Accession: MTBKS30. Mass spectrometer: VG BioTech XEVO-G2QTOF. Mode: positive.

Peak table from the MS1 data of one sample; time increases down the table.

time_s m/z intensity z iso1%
598 132.529 1.8e2 - -
598 94.046 1.5e2 - -
598 148.061 1.9e2 - -
598 130.051 1.6e2 - -
599 297.244 2.2e2 - -
599 147.934 2.1e2 - -
599 151.037 1.6e2 - -
599 131.535 2.2e2 - -
599 195.993 2.1e2 - -
600 153.128 1.7e2 - -
600 221.971 1.6e2 - -
600 279.229 3.5e2 - -
600 255.230 2.1e2 - -
600 91.507 1.2e2 - -
600 149.930 2.8e2 - -
600 158.961 1.9e2 - -
601 256.913 1.4e2 - -
601 160.096 1.3e2 - -
601 284.907 2.0e2 - -
601 165.985 1.4e2 - -
601 131.535 2.0e2 - -
601 110.018 1.5e2 - -
601 158.964 2.0e2 - -
602 182.964 3.1e2 - -
602 188.958 3.7e2 - -
602 106.084 1.2e2 - -
604 190.955 2.6e2 - -
604 110.022 1.5e2 - -
604 160.980 1.4e2 - -
604 129.516 1.3e2 - -
604 142.993 1.6e2 - -
604 251.139 1.6e2 - -
604 354.407 1.4e2 - -
604 279.237 1.4e2 - -
604 279.225 1.3e2 - -
605 256.917 3.0e2 - -
605 163.040 2.8e2 - -
605 176.088 1.9e2 - -
605 221.973 1.7e2 - -
605 153.128 1.4e2 - -
605 109.523 1.3e2 - -
605 279.232 2.6e2 - -
605 85.077 1.8e2 - -
605 165.983 1.6e2 - -
606 110.019 1.5e2 - -
606 150.026 1.5e2 - -
606 91.504 4.1e2 - -
606 113.016 4.0e2 - -
606 279.156 3.2e2 - -
606 178.993 1.3e2 - -
606 132.532 1.6e2 - -
606 106.087 1.4e2 - -
607 149.932 2.2e2 - -
607 148.061 2.0e2 - -
607 99.512 1.4e2 - -
607 160.098 1.3e2 - -
607 102.036 1.3e2 - -
607 137.963 1.2e2 - -
607 106.084 1.5e2 - -
607 151.034 1.4e2 - -
607 142.988 1.3e2 - -
607 279.161 3.1e2 - -
607 317.109 2.3e2 - -
607 132.529 1.6e2 - -
608 190.958 3.5e2 - -
608 195.992 1.6e2 - -
608 283.259 4.0e2 - -
608 223.986 4.0e2 - -
608 101.070 2.5e2 - -
608 147.930 2.4e2 - -
608 297.077 1.4e2 - -
608 223.065 1.4e2 - -
608 284.911 3.1e2 - -
608 156.992 2.7e2 - -
608 281.247 2.6e2 - -
608 205.084 2.3e2 - -
608 109.522 1.8e2 - -
608 279.165 1.6e2 - -
608 286.908 1.5e2 - -
609 186.983 4.2e2 - -
609 251.142 1.4e2 - -
609 284.265 1.5e2 - -
609 121.065 1.6e2 - -
610 163.036 2.9e2 - -
610 143.958 1.7e2 - -
610 101.070 2.0e2 - -
610 185.989 1.5e2 - -
610 223.990 3.8e2 - -
610 171.149 2.0e2 - -
610 313.903 1.6e2 - -
610 449.108 1.9e2 - -
610 279.159 1.6e2 - -
610 153.127 1.4e2 - -
611 160.094 1.7e2 - -
611 130.051 1.7e2 - -
611 354.413 1.6e2 - -
611 178.987 1.5e2 - -
611 254.152 1.5e2 - -
611 115.964 1.4e2 - -
611 91.501 3.1e2 - -
